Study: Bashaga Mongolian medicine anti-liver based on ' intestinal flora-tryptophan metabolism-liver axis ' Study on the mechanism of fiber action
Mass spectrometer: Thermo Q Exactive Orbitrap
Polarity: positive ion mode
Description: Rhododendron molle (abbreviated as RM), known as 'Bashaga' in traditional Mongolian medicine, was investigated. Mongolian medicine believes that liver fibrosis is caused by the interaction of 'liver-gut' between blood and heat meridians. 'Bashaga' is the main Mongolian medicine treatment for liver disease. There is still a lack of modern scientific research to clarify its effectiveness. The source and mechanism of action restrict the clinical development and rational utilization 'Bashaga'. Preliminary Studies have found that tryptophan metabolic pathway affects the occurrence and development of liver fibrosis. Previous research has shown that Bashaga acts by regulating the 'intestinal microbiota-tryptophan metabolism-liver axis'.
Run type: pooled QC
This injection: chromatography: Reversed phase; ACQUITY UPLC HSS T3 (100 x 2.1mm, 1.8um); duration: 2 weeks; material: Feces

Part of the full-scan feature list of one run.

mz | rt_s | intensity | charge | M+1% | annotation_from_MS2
315.123 | 225 | 3.6e6 | - | - | C18H19O5+
222.113 | 225 | 2.6e6 | - | - | C12H16NO3+
395.291 | 227 | 3.9e7 | 1 | 22 | C22H39N2O4+
399.322 | 227 | 6.6e6 | 1 | 20 | C22H43N2O4+
130.065 | 229 | 3.2e6 | - | - |
379.296 | 231 | 1.5e8 | 1 | 24 |
383.327 | 231 | 1.9e7 | 1 | 23 | C22H43N2O3+
124.087 | 231 | 1.0e7 | - | - |
285.076 | 231 | 5.8e6 | - | - |
365.317 | 231 | 5.3e6 | 1 | 22 | C22H41N2O2+
327.232 | 231 | 4.0e6 | 1 | 24 |
345.243 | 231 | 3.7e6 | 1 | 22 | C22H33O3+
361.285 | 233 | 6.8e6 | 1 | 22 | C22H37N2O2+
359.327 | 233 | 4.1e6 | 1 | 19 |
351.253 | 233 | 3.9e6 | - | - | C21H35O4+
200.237 | 235 | 1.1e9 | 1 | 14 |
462.463 | 235 | 5.7e6 | 1 | 36 |
435.444 | 235 | 4.1e6 | - | - |
200.247 | 238 | 5.3e6 | - | - |
200.245 | 238 | 3.5e6 | - | - |
389.269 | 240 | 9.6e6 | 1 | 23 | C24H37O4+
371.258 | 240 | 6.8e6 | 1 | 26 |
293.211 | 240 | 4.8e6 | 1 | 18 |
311.222 | 240 | 3.8e6 | 1 | 17 | C18H31O4+
353.248 | 240 | 3.0e6 | 1 | 24 |
427.267 | 240 | 2.6e6 | - | - |
408.395 | 242 | 2.7e6 | - | - |
307.202 | 244 | 2.4e7 | 1 | 18 |
329.184 | 244 | 3.1e6 | - | - |
190.087 | 244 | 2.8e6 | - | - |
381.311 | 246 | 3.2e7 | 1 | 22 |
279.232 | 246 | 2.7e6 | - | - |
385.343 | 248 | 1.2e7 | 1 | 21 | C22H45N2O3+
333.243 | 251 | 2.5e6 | 1 | 21 | C21H33O3+
243.102 | 255 | 4.0e6 | - | - | Equol, C15H14O3 [M+H]+
373.274 | 257 | 1.2e7 | 1 | 27 |
355.263 | 257 | 7.4e6 | 1 | 25 | C24H35O2+
274.274 | 259 | 3.0e7 | 1 | 17 |
299.128 | 259 | 4.2e6 | 1 | 19 | C18H19O4+
318.301 | 262 | 6.3e6 | 1 | 21 |
228.269 | 264 | 5.9e6 | 1 | 17 | C15H34N+
261.149 | 264 | 2.6e6 | - | - | C16H21O3+
167.143 | 266 | 3.1e6 | - | - | C11H19O+
185.154 | 266 | 2.7e6 | - | - |
329.248 | 268 | 5.7e6 | 1 | 24 | C22H33O2+
279.232 | 268 | 4.8e6 | 1 | 19 |
297.243 | 268 | 4.3e6 | 1 | 17 |
355.246 | 268 | 2.8e6 | 1 | 18 |
124.087 | 270 | 5.7e6 | - | - |
112.018 | 272 | 2.9e6 | - | - |
302.269 | 277 | 6.7e6 | 1 | 15 |
373.274 | 277 | 3.1e6 | 1 | 30 |
242.284 | 283 | 2.6e6 | - | - |
389.269 | 290 | 2.5e6 | 1 | 24 | C24H37O4+
124.087 | 294 | 1.5e7 | - | - |
423.322 | 294 | 3.6e6 | 1 | 24 | C24H43N2O4+
457.332 | 294 | 2.6e6 | 1 | 30 | C29H45O4+
102.034 | 297 | 4.2e6 | - | - |
595.349 | 297 | 4.1e6 | 1 | 31 |
500.343 | 297 | 4.0e6 | 1 | 26 |
256.300 | 297 | 2.7e6 | - | - | C17H38N+
330.264 | 301 | 3.7e6 | 1 | 20 | C18H36NO4+
112.018 | 305 | 3.0e6 | - | - |
124.087 | 307 | 8.3e6 | - | - |
375.290 | 307 | 6.0e6 | 1 | 26 |
318.301 | 310 | 6.0e6 | 1 | 19 |
302.306 | 310 | 5.2e6 | 1 | 19 |
139.988 | 310 | 4.7e6 | - | - |
357.279 | 316 | 3.3e8 | 1 | 26 |
339.268 | 316 | 9.4e6 | 1 | 26 | C24H35O+
221.154 | 316 | 7.4e6 | 1 | 14 | C14H21O2+
373.201 | 316 | 4.4e6 | 1 | 23 |
288.290 | 316 | 4.1e6 | 1 | 17 |
161.133 | 316 | 3.9e6 | 1 | 13 | C12H17+
275.201 | 316 | 2.9e6 | 1 | 19 | C18H27O2+
597.365 | 323 | 4.6e7 | 1 | 37 |
619.347 | 323 | 7.1e6 | 1 | 36 |
180.102 | 323 | 4.8e6 | 1 | 9 | C10H14NO2+
595.349 | 323 | 2.9e6 | 1 | 52 |
124.087 | 325 | 8.2e6 | - | - |
270.316 | 327 | 1.3e8 | 1 | 20 |
139.988 | 327 | 4.9e6 | - | - |
471.347 | 327 | 3.0e6 | 1 | 29 |
282.279 | 329 | 2.1e7 | 1 | 18 |
300.290 | 329 | 1.8e7 | 1 | 18 |
391.284 | 333 | 7.1e7 | 1 | 25 |
470.297 | 333 | 1.9e7 | 1 | 23 |
110.021 | 333 | 1.8e7 | - | - |
373.274 | 333 | 1.6e7 | 1 | 26 |
139.988 | 333 | 6.2e6 | - | - |
286.274 | 333 | 5.9e6 | 1 | 17 | C17H36NO2+
102.034 | 333 | 5.6e6 | - | - |
443.289 | 333 | 5.3e6 | 1 | 25 |
135.081 | 333 | 4.8e6 | 1 | 11 | C9H11O+
450.406 | 333 | 4.7e6 | 1 | 28 | C27H52N3O2+
182.985 | 333 | 3.8e6 | 1 | 5 |
403.296 | 333 | 3.2e6 | 1 | 23 |
111.040 | 333 | 2.5e6 | - | - |
256.146 | 333 | 2.5e6 | 2 | 22 |
226.123 | 336 | 3.0e6 | - | - |
355.263 | 338 | 6.5e6 | 1 | 25 | C24H35O2+
297.243 | 340 | 5.7e6 | 1 | 19 |
279.232 | 340 | 4.2e6 | 1 | 19 | C18H31O2+
112.018 | 340 | 3.6e6 | - | - |
315.253 | 340 | 2.9e6 | 1 | 17 | C18H35O4+
337.235 | 340 | 2.5e6 | 1 | 21 |
124.087 | 342 | 4.4e6 | - | - |
302.306 | 344 | 2.0e7 | 1 | 18 |
299.258 | 344 | 7.7e6 | 1 | 19 | C18H35O3+
263.237 | 344 | 3.2e6 | 1 | 19 |
425.342 | 346 | 3.0e6 | 1 | 32 | C29H45O2+
112.018 | 349 | 3.1e6 | - | - |
311.185 | 349 | 2.8e6 | 1 | 20 |
357.279 | 351 | 1.3e7 | 1 | 26 |
457.332 | 351 | 3.0e6 | 1 | 33 | C29H45O4+
426.262 | 353 | 2.3e7 | 1 | 19 |
298.347 | 357 | 2.1e7 | 1 | 23 | C20H44N+
376.260 | 359 | 5.5e7 | 1 | 21 |
393.286 | 359 | 2.9e7 | 1 | 22 |
391.284 | 359 | 2.0e7 | 1 | 28 |
373.274 | 359 | 1.2e7 | 1 | 27 |
355.263 | 359 | 8.6e6 | 1 | 23 |
398.242 | 359 | 7.0e6 | 1 | 26 |
421.318 | 359 | 4.5e6 | 1 | 21 |
413.266 | 359 | 4.3e6 | - | - |
300.290 | 362 | 2.4e7 | 1 | 19 |
439.357 | 362 | 5.3e6 | 1 | 32 |
316.321 | 364 | 4.1e6 | 1 | 20 |
415.212 | 366 | 4.8e7 | 1 | 26 |
437.194 | 366 | 1.1e7 | 1 | 27 |
440.277 | 366 | 7.4e6 | 1 | 22 |
432.238 | 366 | 6.8e6 | 1 | 26 |
528.338 | 366 | 6.5e6 | 1 | 27 | C24H50NO11+
119.086 | 366 | 4.1e6 | 1 | 15 |
286.311 | 374 | 3.3e6 | 1 | 18 |
124.087 | 374 | 2.6e6 | - | - |
297.243 | 377 | 6.0e6 | 1 | 21 |
443.352 | 379 | 8.7e6 | 1 | 33 | C29H47O3+
542.317 | 379 | 2.5e6 | 1 | 30 |
183.081 | 381 | 3.2e7 | 1 | 15 |
441.336 | 381 | 1.1e7 | 1 | 31 | C29H45O3+
459.347 | 381 | 5.8e6 | 1 | 33 | C29H47O4+
314.305 | 381 | 5.7e6 | 1 | 21 | C19H40NO2+
423.326 | 381 | 3.1e6 | 1 | 31 | C29H43O2+
452.277 | 381 | 2.6e6 | 1 | 25 | LPE 16:1, C21H42NO7P [M+H]+
425.342 | 385 | 8.4e6 | 1 | 33 | C29H45O2+
284.295 | 388 | 5.5e6 | 1 | 18 |
112.018 | 388 | 4.3e6 | - | - |
209.154 | 390 | 3.5e6 | 1 | 15 | C13H21O2+
440.278 | 392 | 8.9e7 | 1 | 22 |
422.267 | 392 | 2.9e6 | 1 | 19 |
478.293 | 392 | 2.5e6 | - | - |
427.358 | 394 | 9.0e6 | 1 | 31 | C29H47O2+
409.347 | 394 | 2.5e6 | 1 | 27 | C29H45O+
353.269 | 396 | 3.1e6 | 1 | 24 |
110.021 | 398 | 2.3e7 | - | - |
111.021 | 398 | 1.1e7 | - | - |
112.018 | 398 | 4.6e6 | - | - |
182.986 | 398 | 4.2e6 | - | - |
520.340 | 398 | 2.9e6 | - | - | LPC 18:2, C26H50NO7P [M+H]+
457.368 | 398 | 2.7e6 | 1 | 31 | C30H49O3+
586.380 | 403 | 5.3e6 | 1 | 28 |
785.592 | 405 | 4.4e7 | 1 | 52 |
478.293 | 405 | 1.1e7 | 1 | 25 |
807.575 | 405 | 8.8e6 | 1 | 52 |
441.337 | 405 | 5.7e6 | 1 | 28 | C29H45O3+
415.282 | 405 | 2.7e6 | - | - |
357.279 | 407 | 2.7e8 | 1 | 26 |
339.269 | 407 | 1.7e7 | 1 | 24 |
298.311 | 407 | 8.9e6 | 1 | 18 |
500.260 | 407 | 7.8e6 | - | - |
375.290 | 407 | 7.6e6 | 1 | 25 |
604.325 | 407 | 4.7e6 | 1 | 28 |
531.273 | 407 | 3.1e6 | 1 | 35 |
321.258 | 407 | 2.8e6 | 1 | 27 |
146.060 | 407 | 2.8e6 | - | - |
215.180 | 407 | 2.8e6 | 1 | 17 |
243.211 | 407 | 2.6e6 | - | - |
520.341 | 411 | 2.5e7 | 1 | 28 | LPC 18:2, C26H50NO7P [M+H]+
355.264 | 411 | 1.1e7 | 1 | 24 |
373.274 | 411 | 1.1e7 | 1 | 26 |
427.358 | 414 | 3.2e6 | 1 | 31 | C29H47O2+
149.096 | 414 | 3.1e6 | - | - |
437.342 | 416 | 4.8e6 | 1 | 34 | C30H45O2+
455.352 | 416 | 3.8e6 | 1 | 32 |
139.988 | 418 | 7.5e6 | - | - |
457.332 | 422 | 1.3e7 | 1 | 32 | C29H45O4+
394.278 | 422 | 2.6e6 | 1 | 25 | C23H40NO2S+
369.243 | 422 | 2.5e6 | - | - | C24H33O3+
112.018 | 429 | 5.0e6 | - | - |
462.298 | 429 | 2.6e6 | 1 | 24 |
457.368 | 433 | 4.5e7 | 1 | 33 | C30H49O3+
439.358 | 433 | 3.3e7 | 1 | 31 |
907.578 | 433 | 1.2e7 | 1 | 47 |
421.347 | 433 | 9.6e6 | 1 | 31 |
476.275 | 433 | 6.8e6 | 1 | 20 |
454.293 | 435 | 2.7e8 | 1 | 24 | LPE 16:0, C21H44NO7P [M+H]+
436.283 | 435 | 8.2e6 | 1 | 19 |
313.274 | 435 | 6.0e6 | 1 | 18 | C19H37O3+
351.253 | 435 | 2.9e6 | 1 | 20 | C21H35O4+
257.211 | 440 | 4.0e6 | - | - |
371.295 | 440 | 3.2e6 | 1 | 29 | C25H39O2+
469.293 | 442 | 9.1e6 | 1 | 28 | C22H46O8P+
496.340 | 444 | 5.5e7 | 1 | 26 | LPC 16:0, C24H50NO7P [M+H]+
518.322 | 444 | 3.6e6 | 1 | 28 | LPC 16:0, C24H50NO7P [M+Na]+
110.021 | 449 | 3.0e7 | - | - |
182.986 | 449 | 4.1e6 | - | - |
443.184 | 451 | 2.9e6 | 1 | 24 |
279.232 | 453 | 1.1e7 | 1 | 16 | C18H31O2+
522.356 | 453 | 4.3e6 | 1 | 29 | LPC 18:1, C26H52NO7P [M+H]+
124.087 | 453 | 2.8e6 | - | - |
154.991 | 455 | 2.3e7 | 1 | 4 |
353.269 | 455 | 1.3e7 | 1 | 20 |
393.262 | 455 | 6.7e6 | 1 | 22 |
113.964 | 455 | 5.9e6 | - | - |
169.978 | 455 | 4.6e6 | - | - |
480.309 | 459 | 9.5e6 | 1 | 24 | LPE 18:1, C23H46NO7P [M+H]+
438.298 | 462 | 1.8e7 | 1 | 22 |
124.087 | 466 | 4.0e6 | - | - |
522.356 | 468 | 3.0e7 | 1 | 30 | LPC 18:1, C26H52NO7P [M+H]+
409.347 | 468 | 1.4e7 | 1 | 29 | C29H45O+
427.358 | 468 | 1.3e7 | 1 | 30 |
457.332 | 468 | 3.7e6 | 1 | 27 |
443.352 | 470 | 2.9e7 | 1 | 31 | C29H47O3+
281.248 | 470 | 2.3e7 | 1 | 20 | C18H33O2+
425.342 | 470 | 7.3e6 | 1 | 31 | C29H45O2+
235.170 | 470 | 6.7e6 | 1 | 16 |
365.269 | 470 | 2.9e6 | 1 | 22 | C22H37O4+
111.021 | 472 | 1.8e7 | - | - |
468.309 | 479 | 1.3e7 | 1 | 24 | LPE 17:0, C22H46NO7P [M+H]+
263.237 | 481 | 2.7e7 | 1 | 18 |
299.258 | 481 | 1.1e7 | 1 | 21 | C18H35O3+
245.227 | 481 | 6.5e6 | 1 | 20 | C18H29+
359.295 | 481 | 2.7e6 | 1 | 24 | Lithocholic acid, C24H40O3 [M+H-H2O]+
277.216 | 483 | 9.5e6 | 1 | 19 | C18H29O2+
295.227 | 483 | 6.5e6 | 1 | 20 | C18H31O3+
464.314 | 483 | 4.9e6 | 1 | 27 |
317.209 | 483 | 3.3e6 | 1 | 21 |
355.178 | 483 | 3.2e6 | 1 | 17 |
124.087 | 487 | 5.4e6 | - | - |
498.283 | 487 | 3.5e6 | 1 | 26 |
277.180 | 490 | 8.3e6 | 1 | 20 | C17H25O3+
262.144 | 490 | 3.6e6 | - | - |
311.258 | 490 | 3.4e6 | 1 | 16 |
409.347 | 492 | 5.3e6 | 1 | 30 | C29H45O+
110.021 | 496 | 2.4e7 | - | - |
182.985 | 496 | 4.2e6 | - | - |
425.342 | 496 | 2.7e6 | 1 | 32 | C29H45O2+
439.357 | 498 | 4.5e6 | 1 | 32 |
397.383 | 501 | 3.8e6 | 1 | 28 | C29H49+
459.347 | 503 | 3.1e6 | 1 | 33 |
441.337 | 503 | 2.9e6 | 1 | 34 |
297.243 | 505 | 8.4e6 | 1 | 15 |
379.285 | 507 | 9.7e6 | 1 | 25 | C23H39O4+
281.248 | 509 | 3.6e6 | 1 | 21 |
149.024 | 516 | 2.6e7 | 1 | 9 |
279.232 | 516 | 2.0e7 | 1 | 20 |
297.243 | 516 | 1.3e7 | 1 | 19 |
279.159 | 516 | 4.1e6 | 1 | 17 |
205.086 | 516 | 3.2e6 | 1 | 14 | C12H13O3+
441.373 | 518 | 4.1e6 | 1 | 36 |
283.263 | 520 | 1.7e7 | 1 | 18 |
455.352 | 520 | 1.6e7 | 1 | 33 |
359.295 | 520 | 1.6e7 | 1 | 25 | C24H39O2+
265.253 | 520 | 1.4e7 | - | - | C18H34O2 [M+H-H2O]+
437.342 | 520 | 4.3e6 | 1 | 35 | C30H45O2+
247.242 | 520 | 3.6e6 | - | - | C18H31+
341.284 | 520 | 2.9e6 | - | - | C24H37O+
482.325 | 527 | 1.6e7 | 1 | 23 |
353.269 | 529 | 1.1e7 | 1 | 21 |
495.309 | 529 | 5.0e6 | 1 | 25 |
541.335 | 529 | 2.7e6 | 1 | 28 |
283.263 | 531 | 7.9e7 | 1 | 20 |
265.253 | 531 | 6.9e7 | 1 | 19 | C18H34O2 [M+H-H2O]+
247.242 | 531 | 1.5e7 | 1 | 17 | C18H31+
398.220 | 531 | 9.4e6 | 1 | 19 |
429.319 | 531 | 6.2e6 | 1 | 21 |
396.220 | 531 | 5.6e6 | 1 | 19 |
439.247 | 531 | 4.2e6 | 1 | 28 |
466.306 | 531 | 3.7e6 | - | - |
467.313 | 531 | 3.6e6 | - | - |
199.170 | 531 | 2.7e6 | - | - |
213.185 | 531 | 2.6e6 | - | - | C13H25O2+
425.342 | 533 | 1.5e7 | 1 | 32 |
177.164 | 533 | 6.9e6 | 1 | 12 |
407.331 | 533 | 4.9e6 | 1 | 30 |
427.357 | 535 | 4.3e7 | 1 | 30 | C29H47O2+
409.347 | 535 | 3.9e7 | 1 | 29 | C29H45O+
423.362 | 535 | 8.7e6 | 1 | 34 |
391.336 | 535 | 5.7e6 | 1 | 32 |
124.087 | 535 | 2.8e6 | 1 | 9 | C6H10N3+
324.290 | 537 | 2.5e7 | 1 | 19 |
441.373 | 537 | 8.8e6 | 1 | 32 |
393.300 | 542 | 4.8e6 | 1 | 26 | C24H41O4+
507.370 | 542 | 3.0e6 | 2 | 54 |
607.455 | 542 | 2.5e6 | - | - |
524.372 | 544 | 1.8e7 | 1 | 28 | LPC 18:0, C26H54NO7P [M+H]+
365.305 | 544 | 5.3e6 | 1 | 24 | C23H41O3+
485.357 | 544 | 3.8e6 | 2 | 59 |
468.354 | 544 | 3.4e6 | 1 | 26 |
110.021 | 546 | 1.7e7 | 1 | 1 |
463.343 | 546 | 4.8e6 | 2 | 46 |
457.368 | 548 | 5.9e6 | 1 | 37 | C30H49O3+
141.984 | 548 | 5.1e6 | - | - |
424.327 | 548 | 3.7e6 | - | - |
299.258 | 550 | 4.6e7 | 1 | 20 |
281.248 | 550 | 1.2e7 | 1 | 18 | C18H33O2+
253.253 | 550 | 1.1e7 | 1 | 16 | C17H33O+
263.237 | 550 | 8.8e6 | - | - |
820.600 | 550 | 4.5e6 | 1 | 40 |
396.205 | 550 | 4.1e6 | - | - |
321.240 | 550 | 3.2e6 | - | - |
441.330 | 550 | 3.2e6 | 2 | 48 |
245.227 | 550 | 3.0e6 | - | - |
441.262 | 550 | 2.7e6 | 1 | 25 |
455.335 | 555 | 5.1e7 | 1 | 26 | C24H48NaO6+
776.573 | 555 | 5.0e6 | 1 | 49 | C38H82NO14+
380.301 | 555 | 2.5e6 | - | - |
441.373 | 557 | 2.9e8 | 1 | 34 |
423.362 | 557 | 1.7e8 | 1 | 34 |
139.988 | 557 | 1.8e7 | - | - |
466.330 | 557 | 1.2e7 | 1 | 26 |
405.352 | 557 | 1.1e7 | 1 | 35 |
732.547 | 557 | 7.9e6 | 1 | 40 |
203.180 | 557 | 7.5e6 | 1 | 12 |
217.195 | 557 | 6.9e6 | - | - | C16H25+
219.175 | 557 | 5.8e6 | - | - |
221.190 | 557 | 5.7e6 | - | - |
383.331 | 557 | 5.2e6 | 1 | 30 | C27H43O+
207.175 | 557 | 5.1e6 | 1 | 17 |
247.206 | 557 | 5.1e6 | - | - |
189.164 | 557 | 4.3e6 | - | - | C14H21+
233.190 | 557 | 4.2e6 | - | - |
177.164 | 557 | 3.7e6 | - | - |
201.164 | 557 | 3.2e6 | - | - |
482.400 | 557 | 3.2e6 | 1 | 37 |
195.175 | 557 | 2.9e6 | - | - |
365.321 | 557 | 2.8e6 | 1 | 27 |
411.363 | 557 | 2.8e6 | 1 | 23 |
215.180 | 557 | 2.6e6 | - | - |
229.195 | 557 | 2.5e6 | - | - |
688.521 | 561 | 6.2e6 | 1 | 36 |
644.495 | 563 | 9.4e6 | 1 | 33 |
340.285 | 563 | 3.3e6 | 1 | 21 | C20H38NO3+
317.269 | 563 | 3.1e6 | - | - |
469.329 | 563 | 3.1e6 | 1 | 28 |
600.469 | 565 | 6.4e6 | 1 | 32 | C30H62O10 [M+NH4]+
112.018 | 567 | 9.1e6 | - | - |
293.248 | 567 | 5.6e6 | 1 | 24 |
556.442 | 570 | 6.7e6 | 1 | 31 |
512.416 | 572 | 4.7e6 | 1 | 34 |
468.390 | 574 | 3.5e6 | 1 | 28 |
569.384 | 574 | 3.1e6 | - | - |
300.290 | 576 | 3.0e7 | 1 | 17 | Palmitoylethanolamide, C18H37NO2 [M+H]+
407.316 | 576 | 1.2e7 | 1 | 26 | C25H43O4+
591.366 | 576 | 3.8e6 | 1 | 33 |
495.309 | 576 | 3.7e6 | 1 | 24 |
570.422 | 576 | 3.1e6 | 1 | 34 |
429.319 | 576 | 2.9e6 | - | - |
337.274 | 578 | 9.8e7 | 1 | 23 | C21H37O3+
355.284 | 578 | 9.6e7 | 1 | 22 | C21H39O4+
263.237 | 578 | 9.0e7 | 1 | 19 | C18H31O+
245.227 | 578 | 3.0e7 | 1 | 20 | C18H29+
226.619 | 578 | 9.0e6 | 2 | 27 |
247.132 | 578 | 7.4e6 | 2 | 26 |
225.619 | 578 | 3.5e6 | 2 | 34 |
227.617 | 578 | 3.5e6 | - | - |
382.244 | 578 | 2.7e6 | - | - |
248.130 | 578 | 2.6e6 | - | - |
525.340 | 578 | 2.5e6 | 1 | 34 |
419.325 | 578 | 2.5e6 | - | - |
281.248 | 578 | 2.5e6 | - | - |
526.396 | 580 | 2.9e6 | 1 | 28 | C26H56NO9+
439.357 | 585 | 1.4e8 | 1 | 32 |
421.347 | 585 | 3.9e7 | 1 | 34 |
506.393 | 585 | 5.9e6 | 1 | 32 |
479.314 | 585 | 4.8e6 | 1 | 33 |
245.190 | 585 | 3.9e6 | - | - | C17H25O+
482.369 | 585 | 3.8e6 | 1 | 23 |
381.316 | 585 | 3.6e6 | - | - |
219.175 | 585 | 3.6e6 | - | - |
484.411 | 585 | 3.1e6 | - | - |
279.232 | 587 | 9.0e6 | 1 | 18 | C18H31O2+
462.274 | 587 | 4.8e6 | 1 | 33 |
335.152 | 587 | 2.7e6 | - | - |
313.274 | 591 | 8.9e6 | - | - |
281.248 | 591 | 6.0e6 | - | - |
438.343 | 591 | 3.3e6 | - | - |
277.217 | 593 | 4.1e6 | 1 | 18 | C18H29O2+
309.243 | 596 | 1.1e7 | 1 | 20 |
331.225 | 596 | 6.7e6 | 1 | 22 |
394.317 | 596 | 2.9e6 | 1 | 18 | C20H44NO6+
326.306 | 598 | 3.0e7 | 1 | 23 |
464.290 | 598 | 2.9e6 | 1 | 32 |
497.361 | 598 | 2.6e6 | 1 | 36 |
295.263 | 600 | 2.1e7 | 1 | 19 |
427.358 | 604 | 3.0e6 | 1 | 33 | C29H47O2+
409.347 | 604 | 3.0e6 | 1 | 29 | C29H45O+
417.300 | 608 | 5.7e6 | - | - | C26H41O4+
329.248 | 608 | 3.1e6 | - | - | FA 22:6, C22H32O2 [M+H]+
